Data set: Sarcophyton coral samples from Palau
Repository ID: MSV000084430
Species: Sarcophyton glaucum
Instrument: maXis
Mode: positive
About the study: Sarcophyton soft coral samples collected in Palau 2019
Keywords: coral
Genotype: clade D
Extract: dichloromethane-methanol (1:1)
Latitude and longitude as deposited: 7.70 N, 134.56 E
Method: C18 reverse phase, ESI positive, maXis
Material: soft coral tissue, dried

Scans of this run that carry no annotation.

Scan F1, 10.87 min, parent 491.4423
ms2 = [(73.0352,37),(79.0252,51),(81.0041,37),(81.0410,70),(83.0556,30),(95.0212,103),(107.0562,47),(109.0778,43),(119.0597,33),(122.0807,52),(133.0805,71),(137.1089,37),(151.0907,80),(161.1085,34),(165.1077,258),(179.1213,50),(181.0635,33),(193.1372,40),(203.1598,33),(217.1800,39),(221.1675,42),(235.1913,999),(236.1937,141),(253.2018,170),(254.2015,36),(355.1861,76),(433.2547,49),(488.3582,52),(489.2772,43),(489.3466,48)]

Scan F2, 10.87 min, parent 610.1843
ms2 = [(73.0149,120),(139.0142,87),(149.0240,114),(167.0351,157),(205.0299,138),(221.0688,144),(239.0802,362),(241.0783,57),(266.9855,165),(268.9677,56),(281.0393,228),(284.9986,450),(285.9973,79),(286.9978,51),(296.3098,50),(299.0510,404),(300.0557,76),(327.2190,44),(344.9653,70),(354.2672,71),(355.0612,999),(356.0620,295),(357.0656,196),(358.0657,82),(400.9766,71),(401.9790,57),(415.0281,191),(416.0327,46),(418.9878,140),(419.9937,53),(497.4298,77),(607.3222,45),(607.3658,45),(607.4738,83),(608.4970,103),(608.6748,275)]

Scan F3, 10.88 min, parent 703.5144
ms2 = [(286.1316,8),(304.1452,5),(322.1581,7),(350.1526,6),(434.2851,6),(444.3041,6),(446.3201,6),(461.2488,8),(462.2797,8),(479.2555,38),(480.2566,12),(591.3864,158),(592.3926,68),(593.3959,10),(700.5557,21),(701.5550,19),(703.5145,999)]

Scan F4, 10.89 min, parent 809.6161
ms2 = [(527.3506,11),(555.2198,11),(583.2502,12),(685.4760,8),(806.6097,11),(807.6089,22),(809.6155,999)]

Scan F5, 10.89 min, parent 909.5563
ms2 = [(511.2431,38),(537.2234,309),(538.2278,104),(555.2339,217),(556.2366,73),(581.2159,142),(582.2166,35),(587.2601,150),(588.2686,48),(613.2411,174),(614.2443,76),(631.2538,999),(632.2548,390),(633.2569,69),(909.5558,842)]

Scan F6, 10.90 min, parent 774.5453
ms2 = [(104.0812,140),(120.9410,246),(121.0762,33),(123.0923,44),(132.0791,121),(145.9754,91),(163.9884,702),(203.1643,31),(224.1109,54),(307.2871,173),(308.2916,46),(414.2681,61),(445.2626,50),(446.2672,31),(456.4004,31),(463.2184,223),(464.2212,88),(611.5408,95),(612.5460,56),(633.5214,243),(634.5306,117),(651.5322,38),(703.5099,39),(704.5196,33),(716.5056,35),(731.5009,999),(732.5038,423),(733.5217,55),(770.5910,32),(771.5767,203),(772.0718,53),(772.5746,904),(774.5475,796)]

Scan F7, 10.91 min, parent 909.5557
ms2 = [(511.2417,42),(537.2217,242),(538.2264,116),(555.2338,236),(556.2394,84),(581.2169,183),(582.2145,50),(587.2623,171),(588.2662,59),(613.2467,172),(614.2482,72),(631.2523,999),(632.2563,392),(633.2570,76),(909.5553,807)]

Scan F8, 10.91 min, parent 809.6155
ms2 = [(149.1025,5),(363.2090,5),(369.3399,5),(409.3828,6),(476.3667,5),(527.3588,9),(528.3615,9),(555.2171,13),(583.2479,30),(744.5755,5),(749.5953,5),(805.5961,6),(806.5585,6),(806.6249,23),(807.3719,7),(807.5378,7),(807.6113,29),(809.6145,999)]

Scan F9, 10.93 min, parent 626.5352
ms2 = [(71.0536,20),(84.9990,161),(99.0168,92),(100.0167,19),(119.0609,23),(133.0774,19),(139.0887,23),(144.0829,24),(157.0271,17),(177.1447,35),(191.1593,21),(201.0748,18),(209.1752,42),(227.1087,17),(239.2225,17),(257.2402,26),(291.1119,22),(295.1059,16),(297.1918,40),(300.2041,17),(308.2806,18),(311.2094,94),(339.2495,28),(357.1915,18),(371.2480,20),(540.9952,37),(542.0074,19),(556.4382,19),(562.5191,17),(565.4656,16),(623.0295,189),(623.3717,20),(623.4686,34),(624.0297,46),(624.5176,111),(626.5359,999)]

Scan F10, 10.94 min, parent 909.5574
ms2 = [(537.2263,248),(538.2276,110),(555.2374,249),(556.2388,101),(581.2159,130),(582.2187,71),(587.2616,186),(588.2667,64),(613.2387,208),(614.2483,81),(631.2532,999),(632.2571,404),(633.2619,84),(909.5561,832)]

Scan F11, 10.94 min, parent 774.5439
ms2 = [(95.0570,31),(97.0386,40),(104.0811,109),(107.0591,32),(109.0743,45),(120.9415,171),(132.0797,50),(145.9745,52),(147.0951,40),(163.9882,568),(181.0647,34),(182.0027,43),(203.1642,38),(307.2904,194),(427.2578,40),(445.2654,37),(463.2185,165),(464.2115,39),(611.5405,105),(612.5421,56),(633.5216,375),(634.5292,111),(635.5304,68),(651.5312,59),(731.5009,973),(732.5052,363),(733.5076,111),(771.5805,160),(772.5764,786),(774.5474,999)]

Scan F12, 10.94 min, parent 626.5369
ms2 = [(84.9995,167),(97.0754,26),(99.0172,236),(109.0755,16),(121.0780,19),(135.0958,34),(144.0760,24),(191.1609,32),(195.1574,21),(223.0457,17),(229.2000,18),(239.2232,35),(257.2302,17),(297.2000,38),(298.2027,17),(311.2131,76),(312.2148,20),(339.1872,21),(370.2901,36),(373.2358,18),(393.2273,16),(447.3393,18),(451.2157,19),(476.9983,23),(477.9857,22),(478.9848,26),(541.0078,35),(565.4550,17),(623.0279,187),(623.3744,38),(623.4559,27),(623.5098,36),(624.0364,70),(624.5182,119),(624.5768,20),(626.5387,999)]

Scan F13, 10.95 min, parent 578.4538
ms2 = [(196.0765,999),(197.0782,86),(276.2219,40),(575.4141,30),(575.4694,47),(578.4536,585)]

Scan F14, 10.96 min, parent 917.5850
ms2 = [(480.2482,30),(503.2419,96),(504.2440,36),(520.2439,22),(521.2518,75),(522.2537,25),(547.2339,24),(552.2723,134),(553.2742,66),(565.2441,157),(566.2466,42),(579.2596,372),(580.2632,196),(581.2667,54),(606.2476,91),(607.2558,278),(608.2597,121),(609.2575,24),(638.2768,31),(639.2819,662),(640.2850,274),(641.2899,82),(799.5552,85),(800.5613,49),(858.5739,43),(859.5766,26),(885.5574,433),(886.5591,269),(887.5647,88),(917.5842,999)]

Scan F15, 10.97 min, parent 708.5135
ms2 = [(439.1993,116),(440.1989,35),(495.2626,809),(496.2660,266),(497.2692,31),(551.3270,999),(552.3298,325),(553.3401,72),(607.3909,939),(608.3951,393),(609.3947,95),(663.4542,646),(664.4578,354),(665.4628,105),(705.5500,41),(708.5118,40)]

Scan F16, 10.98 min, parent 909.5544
ms2 = [(124.0618,34),(245.0812,43),(249.0960,34),(263.1145,33),(307.0686,33),(371.1775,45),(372.1844,31),(537.2235,212),(538.2246,56),(539.2339,36),(555.2350,132),(556.2410,42),(573.2367,42),(577.4263,37),(581.2114,118),(587.2590,167),(588.2694,70),(613.2398,145),(614.2424,47),(629.2239,67),(630.2395,48),(631.2535,999),(632.2542,305),(633.2639,98),(657.4125,31),(905.6368,84),(905.7264,32),(906.6559,72),(907.6867,73),(909.5545,547)]

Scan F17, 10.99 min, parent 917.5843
ms2 = [(480.2499,35),(503.2408,78),(521.2507,80),(551.2606,30),(552.2721,158),(553.2768,66),(565.2444,161),(566.2462,59),(579.2601,417),(580.2640,198),(581.2698,59),(606.2460,78),(607.2551,263),(608.2597,124),(609.2617,28),(638.2775,42),(639.2827,796),(640.2857,328),(641.2917,88),(643.2745,26),(799.5554,86),(800.5593,46),(858.5664,39),(885.5586,436),(886.5615,261),(887.5602,90),(917.5843,999)]

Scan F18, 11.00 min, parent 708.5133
ms2 = [(439.1971,138),(440.2015,35),(495.2633,761),(496.2668,262),(497.2682,39),(551.3273,968),(552.3298,367),(553.3326,75),(607.3913,999),(608.3939,427),(609.3979,90),(663.4552,792),(664.4586,394),(665.4573,90),(708.5134,31)]

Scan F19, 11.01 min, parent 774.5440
ms2 = [(104.0800,253),(109.0499,125),(110.0462,93),(111.0653,175),(112.0686,57),(114.0448,52),(114.0671,41),(115.0610,47),(120.9410,233),(132.0781,91),(138.9541,52),(145.9750,70),(149.1106,41),(163.9884,567),(176.9726,41),(203.1597,39),(289.2766,42),(307.2887,180),(308.2919,66),(414.2720,87),(427.2507,49),(445.2637,115),(463.2201,282),(464.2251,104),(611.5385,93),(612.5491,76),(633.5212,400),(634.5247,280),(651.5355,45),(731.5007,974),(732.5024,543),(733.5011,114),(771.5763,92),(772.0711,111),(772.5726,999),(774.5444,833)]

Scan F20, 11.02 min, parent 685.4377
ms2 = [(685.4378,999)]

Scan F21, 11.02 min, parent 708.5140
ms2 = [(439.1995,162),(440.2022,42),(495.2633,869),(496.2662,266),(497.2722,43),(551.3275,999),(552.3312,377),(553.3345,80),(607.3907,962),(608.3941,378),(609.3972,76),(663.4549,724),(664.4584,322),(665.4610,87),(708.5129,32)]

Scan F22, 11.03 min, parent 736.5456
ms2 = [(74.0660,999),(124.9753,33),(142.0673,37),(184.0541,57),(301.2025,44),(369.3409,65),(416.3199,38),(429.3720,44),(495.2741,46),(551.3205,71),(585.4934,35),(607.3928,64),(663.4514,36),(664.4838,38),(671.5565,33),(733.4765,53),(733.5613,107),(733.6072,151),(734.5413,89),(734.5855,148),(736.5366,109)]

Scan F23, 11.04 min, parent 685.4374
ms2 = [(685.4369,999)]

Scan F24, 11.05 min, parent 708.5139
ms2 = [(439.1974,165),(440.2016,38),(495.2625,888),(496.2663,255),(497.2655,40),(551.3265,999),(552.3299,417),(553.3328,72),(607.3916,919),(608.3942,403),(609.3955,66),(663.4542,669),(664.4575,369),(665.4615,70)]

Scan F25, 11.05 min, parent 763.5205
ms2 = [(101.0437,999),(102.0461,35),(102.1010,147),(103.1053,40),(705.4791,38),(760.5992,101),(761.5933,70),(761.6284,71)]

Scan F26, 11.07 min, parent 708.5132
ms2 = [(439.1974,132),(440.1998,59),(495.2620,792),(496.2667,225),(497.2645,42),(551.3267,999),(552.3304,349),(553.3332,85),(607.3895,863),(608.3938,356),(609.3950,72),(639.4977,79),(663.4532,635),(664.4564,359),(665.4580,99),(705.4878,37),(705.5522,83),(706.4766,44),(706.5464,33),(706.5742,31),(708.5151,54)]

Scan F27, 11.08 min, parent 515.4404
ms2 = [(95.0603,20),(123.0143,17),(235.1170,16),(256.2457,79),(257.2589,17),(274.2592,26),(283.2496,109),(284.2531,18),(311.1128,16),(403.2703,19),(512.5020,44),(513.4261,167),(513.5092,35),(515.4401,999)]

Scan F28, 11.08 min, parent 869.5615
ms2 = [(591.2600,288),(592.2625,86),(593.2684,33),(867.6573,999),(869.5604,505)]

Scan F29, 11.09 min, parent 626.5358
ms2 = [(84.9991,78),(95.0580,24),(99.0169,303),(123.0965,27),(133.0783,26),(144.0786,27),(209.0588,26),(219.0450,42),(220.0512,18),(237.0946,22),(239.2203,20),(247.0812,25),(257.2327,25),(271.2534,31),(297.1945,43),(311.2100,113),(312.2189,25),(313.2242,20),(339.1853,23),(355.0641,32),(369.2717,20),(457.3598,25),(458.3547,24),(540.0051,32),(541.0020,19),(559.4662,18),(563.4730,29),(565.4390,25),(606.6257,20),(623.0309,159),(623.3719,20),(623.4608,37),(623.5272,23),(624.0287,60),(624.5157,135),(626.5352,999)]

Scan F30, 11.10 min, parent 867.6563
ms2 = [(104.0801,7),(208.1326,5),(232.1237,6),(233.1275,7),(249.1349,6),(327.1810,6),(333.1882,5),(343.1848,6),(355.1732,7),(359.2160,6),(361.1911,6),(371.1712,12),(373.1878,9),(389.1914,20),(390.1915,13),(391.1961,6),(416.3270,6),(429.3275,6),(585.3851,5),(591.2622,59),(592.2560,24),(593.2568,8),(765.5295,6),(784.5682,5),(796.5317,60),(797.5348,28),(798.5339,5),(801.6205,9),(807.6132,5),(811.4676,11),(821.7849,6),(851.6722,9),(863.6531,6),(864.6484,25),(865.6516,27),(867.6573,999)]

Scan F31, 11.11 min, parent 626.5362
ms2 = [(84.9998,74),(99.0163,93),(121.0733,15),(157.0301,16),(163.1284,21),(182.0603,17),(191.1622,35),(195.1554,15),(201.1418,15),(209.1755,22),(219.0456,109),(247.0844,17),(248.1097,17),(253.2401,15),(257.2343,27),(267.1142,17),(285.1261,15),(297.1964,39),(311.1640,15),(311.2113,94),(339.2183,15),(339.2521,17),(355.1802,15),(370.2782,25),(372.2847,20),(456.9896,26),(541.0079,19),(559.0146,26),(559.5156,33),(606.6145,17),(623.0319,174),(623.3198,17),(623.4999,34),(624.0304,78),(624.5198,77),(626.5359,999)]

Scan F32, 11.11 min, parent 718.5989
ms2 = [(95.0587,15),(104.0808,62),(105.0446,13),(109.0734,16),(123.0895,21),(132.0795,25),(133.0771,12),(136.9988,18),(147.0955,31),(161.1122,23),(182.0599,248),(183.0642,17),(184.0641,16),(201.1456,12),(203.1623,14),(215.1646,20),(233.2111,15),(351.1757,18),(367.3330,13),(369.3418,99),(370.3454,34),(428.3707,23),(462.3553,15),(466.3223,13),(495.2590,21),(551.3235,22),(589.4470,15),(607.3904,14),(651.4171,13),(669.5627,14),(714.5323,14),(715.0266,81),(715.5326,101),(716.0413,40),(716.5649,38),(718.5970,999)]

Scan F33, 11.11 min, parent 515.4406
ms2 = [(137.0745,40),(181.0639,49),(193.0650,35),(198.0635,35),(223.0842,39),(256.2542,78),(283.2548,66),(512.5041,78),(513.4218,88),(513.4964,48),(515.4392,999)]

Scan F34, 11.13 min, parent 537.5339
ms2 = [(281.2825,180),(282.2674,999),(283.2705,215),(299.2946,177),(300.2982,39)]

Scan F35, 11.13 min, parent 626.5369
ms2 = [(84.9996,95),(93.0430,12),(99.0178,136),(107.0579,13),(121.0771,17),(135.0948,20),(137.0372,12),(144.0769,29),(153.1411,15),(175.1319,12),(189.1443,12),(219.0440,67),(221.0626,18),(234.0911,15),(237.0980,23),(239.2226,14),(269.1611,17),(271.2489,14),(283.1786,17),(293.1268,16),(297.1951,33),(309.1968,13),(311.2120,97),(344.2409,13),(355.1875,17),(369.2277,17),(369.3476,13),(370.2831,30),(559.5143,51),(623.0297,168),(623.4453,25),(623.5209,16),(624.0336,49),(624.4332,14),(624.5225,94),(626.5363,999)]

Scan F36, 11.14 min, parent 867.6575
ms2 = [(104.0794,41),(124.0636,15),(132.0787,32),(301.1672,16),(327.1776,40),(329.1750,14),(339.1841,37),(343.1835,29),(345.1974,17),(361.2676,14),(371.1743,99),(372.1815,28),(373.2032,14),(389.1863,318),(390.1910,171),(391.1855,35),(392.1985,16),(393.1841,14),(591.2524,55),(592.2636,79),(593.2795,39),(737.5396,15),(765.5179,14),(766.5327,17),(768.5472,14),(796.5233,72),(797.5246,37),(798.5358,13),(811.4700,19),(824.5895,14),(826.6172,13),(851.6339,13),(863.6448,38),(864.6438,97),(865.6522,122),(867.6583,999)]

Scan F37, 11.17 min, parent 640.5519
ms2 = [(84.9994,157),(97.0746,27),(99.0172,44),(109.0766,15),(111.0882,17),(112.0492,28),(123.0930,25),(139.0867,14),(144.0780,48),(147.0958,25),(149.1111,13),(165.1444,13),(177.1452,35),(178.1464,20),(193.1393,28),(195.1569,65),(221.1735,14),(267.2565,25),(283.2494,16),(285.2672,21),(286.2714,14),(295.1802,52),(297.1960,214),(298.1990,34),(309.3163,29),(310.3024,37),(311.3023,15),(325.2267,20),(327.3237,29),(383.3658,18),(463.3652,17),(541.4180,18),(637.5261,20),(638.4609,17),(638.5347,341),(640.5519,999)]

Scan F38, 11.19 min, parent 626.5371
ms2 = [(85.0000,110),(95.0575,15),(99.0169,98),(121.0761,11),(123.0933,12),(135.0947,12),(144.0798,20),(145.0829,13),(157.0282,17),(161.1115,9),(177.1437,15),(191.1619,20),(195.1548,16),(209.1700,14),(239.2191,18),(257.2335,16),(258.2369,18),(271.2418,9),(285.2806,9),(285.9497,10),(290.9209,10),(297.1935,18),(311.2115,115),(312.2141,33),(339.2431,11),(370.2852,20),(476.9980,9),(541.0003,16),(567.4666,10),(606.6114,15),(623.0353,73),(623.4990,12),(623.5519,14),(624.0366,37),(624.5185,76),(626.5377,999)]

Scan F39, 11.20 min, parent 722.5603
ms2 = [(104.0805,222),(105.0853,22),(121.0758,11),(124.0974,7),(132.0775,97),(149.1113,12),(178.0920,11),(182.0616,15),(184.0559,8),(319.1764,24),(341.2007,11),(355.2596,9),(369.1860,9),(369.2249,8),(370.3494,11),(419.2704,8),(435.3145,9),(465.3256,9),(466.3118,17),(467.3199,12),(468.3196,9),(472.3584,11),(473.3652,9),(495.2817,13),(593.4982,10),(685.4413,209),(686.4412,57),(719.4600,8),(719.5937,61),(720.5532,44),(720.5994,36),(722.5584,999)]

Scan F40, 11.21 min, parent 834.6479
ms2 = [(831.6086,12),(832.6413,12),(834.6482,999)]
